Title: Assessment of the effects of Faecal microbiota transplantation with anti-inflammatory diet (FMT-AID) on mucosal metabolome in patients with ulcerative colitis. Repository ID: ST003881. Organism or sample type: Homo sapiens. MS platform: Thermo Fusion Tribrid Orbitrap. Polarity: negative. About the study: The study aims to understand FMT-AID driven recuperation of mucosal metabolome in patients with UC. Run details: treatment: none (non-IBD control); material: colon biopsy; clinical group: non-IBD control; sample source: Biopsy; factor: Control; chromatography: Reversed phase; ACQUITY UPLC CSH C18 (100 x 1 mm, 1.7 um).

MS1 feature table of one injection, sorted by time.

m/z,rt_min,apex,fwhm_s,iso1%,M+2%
146.9232,5.61,2.9e4,11,-,-
208.0544,5.61,9.0e3,240,-,-
143.9349,5.61,7.8e3,9,-,-
286.9085,5.61,6.5e3,32,-,-
219.8455,5.61,5.5e3,18,-,-
258.0419,5.64,5.2e4,9,-,-
460.1076,5.64,2.0e4,75,-,-
275.0321,5.64,1.2e4,9,-,-
253.9189,5.64,6.3e3,23,-,-
197.0819,5.64,6.1e3,14,-,-
170.8332,5.64,5.6e3,7,-,-
490.0875,5.64,5.6e3,20,-,-
192.0302,5.67,4.8e4,20,-,-
188.0929,5.67,1.8e4,12,-,-
255.0261,5.67,9.5e3,14,-,-
202.9610,5.67,5.9e3,21,-,-
171.0662,5.70,5.7e4,12,-,-
91.0050,5.70,5.2e4,43,-,-
229.1559,5.70,1.9e4,11,-,-
127.0763,5.70,1.0e4,9,-,-
116.9313,5.70,7.6e3,16,-,-
204.9667,5.70,7.0e3,11,-,-
167.0349,5.70,6.9e3,30,-,-
104.0432,5.70,6.1e3,20,-,-
576.8642,5.70,6.1e3,9,-,-
279.8569,5.70,5.8e3,21,-,-
84.9905,5.70,5.8e3,20,-,-
410.0473,5.70,5.5e3,20,-,-
196.0050,5.73,1.7e4,16,-,-
314.1724,5.73,1.5e4,9,-,-
213.8877,5.73,5.7e3,18,-,-
128.0174,5.76,8.9e4,18,-,-
259.1301,5.76,2.8e4,7,-,-
229.0289,5.76,2.4e4,12,-,-
226.0277,5.76,2.0e4,14,-,-
180.0302,5.76,1.5e4,449,-,-
284.1619,5.76,1.4e4,12,-,-
307.9870,5.76,1.2e4,21,-,-
322.1411,5.76,9.7e3,7,-,-
224.0566,5.76,9.0e3,7,-,-
